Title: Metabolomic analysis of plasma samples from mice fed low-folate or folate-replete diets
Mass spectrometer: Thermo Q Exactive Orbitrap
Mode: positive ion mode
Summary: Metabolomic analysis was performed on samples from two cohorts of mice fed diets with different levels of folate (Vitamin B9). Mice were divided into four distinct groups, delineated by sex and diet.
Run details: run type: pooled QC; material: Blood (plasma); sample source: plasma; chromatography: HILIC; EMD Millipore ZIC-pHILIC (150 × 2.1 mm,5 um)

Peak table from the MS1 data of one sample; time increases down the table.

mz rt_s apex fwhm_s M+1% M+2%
1041.593 1652 4.8e4 3 - -
1089.209 1652 4.7e4 2 - -
1062.389 1652 4.4e4 3 - -
1080.883 1653 6.8e4 2 - -
1098.923 1653 6.2e4 2 - -
1003.428 1653 4.9e4 2 - -
1062.996 1653 4.1e4 4 - -
1071.065 1653 4.1e4 3 - -
1095.104 1653 4.0e4 2 - -
1070.164 1653 8.6e4 2 - -
1074.083 1653 6.6e4 1 - -
1065.099 1653 5.0e4 1 - -
1091.907 1653 1.0e5 3 - -
1077.273 1653 4.9e4 2 - -
1094.955 1653 4.4e4 2 114 -
1048.912 1653 5.0e4 1 - -
1096.397 1654 6.8e4 2 - -
1026.487 1654 4.2e4 3 - -
1035.682 1654 8.3e4 2 - -
1033.354 1654 6.3e4 2 - -
1040.060 1654 5.8e4 2 - -
1092.791 1654 5.3e4 1 - -
1056.695 1654 5.2e4 3 - -
1067.089 1654 4.4e4 2 - -
1012.037 1654 4.4e4 2 - -
1097.535 1654 7.4e4 2 - -
1024.344 1654 7.3e4 2 - -
1041.816 1654 6.1e4 5 - -
1065.280 1654 5.2e4 2 - -
1094.691 1654 4.5e4 1 - -
1088.832 1654 4.3e4 2 - -
1076.762 1655 1.1e5 3 - -
1087.300 1655 8.7e4 2 - -
1085.421 1655 6.5e4 2 - -
1089.528 1655 1.0e5 4 - -
1091.661 1655 8.0e4 9 81 -
1074.445 1655 7.7e4 2 72 -
1076.696 1655 5.5e4 2 - -
1047.103 1655 4.0e4 2 - -
1056.393 1655 5.5e4 2 - -
1048.420 1655 5.1e4 2 - -
1001.728 1655 5.0e4 3 - -
1060.884 1655 4.9e4 3 - -
1089.406 1655 1.1e5 4 82 -
1062.128 1655 7.3e4 2 - -
1035.027 1655 6.1e4 2 - -
1025.724 1655 5.3e4 2 - -
1092.527 1656 6.5e4 2 - -
1047.211 1656 6.1e4 4 - -
1091.282 1656 5.9e4 2 - -
1033.723 1656 4.4e4 3 - -
1099.555 1656 7.7e4 3 - -
1094.166 1656 5.6e4 2 - -
1088.505 1656 8.2e4 2 - -
1049.533 1656 7.9e4 1 - -
1086.277 1656 6.6e4 3 - -
1019.066 1656 4.8e4 2 - -
1084.479 1656 4.4e4 2 - -
1041.666 1656 7.2e4 2 - -
1011.223 1656 6.8e4 3 - -
1021.609 1656 6.7e4 3 - -
1024.476 1656 5.8e4 2 - -
1034.600 1656 5.4e4 2 - -
1057.318 1656 4.4e4 2 - -
1047.026 1656 4.3e4 1 - -
1030.741 1657 1.1e5 2 - -
1058.845 1657 3.8e4 3 - -
1089.160 1657 1.1e5 3 - -
1079.213 1657 7.1e4 3 - -
1058.092 1657 6.5e4 2 - -
1049.461 1657 6.2e4 2 - -
1084.440 1657 5.0e4 3 - -
1077.753 1657 4.7e4 2 - -
1094.284 1657 4.6e4 4 - -
1035.984 1657 9.3e4 2 - -
1037.048 1657 8.7e4 2 - -
1097.637 1657 8.0e4 2 - -
1089.280 1657 7.3e4 7 - -
1075.409 1657 6.1e4 2 - -
1018.398 1657 4.0e4 1 - -
1072.135 1657 7.8e4 2 - -
1062.920 1657 7.7e4 2 - -
1067.643 1657 4.8e4 3 - -
1061.423 1657 4.2e4 2 - -
1037.136 1658 5.7e4 2 - -
1090.034 1658 5.4e4 3 - -
1089.904 1658 5.7e4 2 - -
1087.764 1658 4.1e4 5 - -
1046.879 1659 1.1e5 1 - -
1049.519 1659 8.0e4 2 - -
1078.914 1659 5.6e4 2 - -
1044.875 1659 5.4e4 2 - -
1044.482 1659 4.8e4 2 - -
1061.773 1659 4.4e4 2 - -
1060.845 1659 9.0e4 2 - -
1089.535 1659 6.4e4 6 - -
1042.084 1659 6.0e4 5 - -
1079.815 1659 5.0e4 3 - -
1061.996 1659 4.5e4 5 - -
1056.069 1659 6.3e4 2 - -
1060.390 1659 6.2e4 3 - -
1001.828 1659 5.2e4 2 - -
1048.946 1659 4.4e4 2 - -
1096.526 1659 3.9e4 2 - -
1053.687 1659 6.0e4 3 - -
1036.823 1659 5.8e4 2 - -
1076.049 1659 5.5e4 4 - -
1046.667 1659 4.5e4 3 - -
1092.670 1659 4.3e4 2 - -
1068.804 1659 3.9e4 3 - -
1076.979 1660 6.7e4 4 - -
1040.617 1660 5.8e4 2 - -
1060.126 1660 4.9e4 2 - -
1040.676 1660 4.2e4 3 - -
1022.622 1660 3.8e4 2 - -
1054.521 1660 3.8e4 3 - -
1089.660 1660 8.8e4 2 - -
1095.547 1660 4.6e4 3 - -
1042.146 1660 1.1e5 1 - -
1091.533 1660 9.4e4 3 - -
1090.035 1660 6.5e4 2 - -
1026.719 1660 5.8e4 2 - -
1035.321 1660 5.3e4 3 - -
1094.406 1660 4.8e4 2 - -
1052.951 1660 3.8e4 2 - -
1035.055 1661 5.1e4 2 - -
1093.020 1661 4.6e4 3 - -
1080.275 1661 4.0e4 2 - -
1016.184 1661 5.9e4 3 - -
1089.156 1661 5.5e4 2 - -
1053.332 1661 4.0e4 3 - -
1069.860 1661 4.9e4 2 - -
1033.269 1661 4.1e4 1 - -
1042.416 1662 4.5e4 2 - -
1053.014 1662 3.8e4 2 - -
1027.190 1662 3.8e4 2 - -
1038.426 1662 6.7e4 3 - -
1039.747 1662 4.4e4 3 - -
1041.517 1663 4.1e4 1 - -
1074.558 1663 4.7e4 3 - -
1092.423 1663 4.2e4 3 - -
1089.220 1663 4.9e4 2 - -
1076.851 1663 3.9e4 2 - -
1047.807 1663 4.1e4 2 - -
1082.844 1664 5.5e4 2 - -
1048.411 1664 4.8e4 2 - -
1086.824 1664 6.7e4 2 - -
1066.889 1664 4.7e4 2 - -
1035.053 1664 5.3e4 2 - -
1021.508 1664 4.0e4 2 - -
1018.800 1664 4.2e4 2 - -
1041.623 1664 3.8e4 2 - -
1073.714 1665 5.6e4 1 - -
1041.567 1665 4.3e4 2 - -
1093.846 1665 7.0e4 1 - -
1089.789 1665 4.7e4 3 - -
1078.968 1665 4.7e4 2 - -
1046.085 1665 3.9e4 2 - -
1067.919 1666 7.6e4 3 - -
1066.839 1666 4.8e4 3 - -
1077.608 1666 3.9e4 3 - -
1049.320 1666 3.9e4 2 - -
1054.410 1667 4.0e4 2 - -
1051.944 1667 4.5e4 2 - -
1042.655 1667 3.8e4 2 - -
1036.170 1668 5.4e4 2 - -
1023.729 1668 5.2e4 3 - -
1086.961 1668 4.7e4 3 - -
1091.409 1668 3.9e4 1 - -
1049.139 1669 6.1e4 2 - -
1050.150 1669 4.0e4 3 - -
1091.538 1669 3.8e4 2 - -
1080.653 1670 5.5e4 1 - -
1079.045 1670 4.4e4 2 - -
1090.284 1670 4.1e4 3 - -
1076.401 1673 5.2e4 1 - -
1012.006 1674 4.2e4 2 - -
1089.665 1675 4.3e4 1 - -
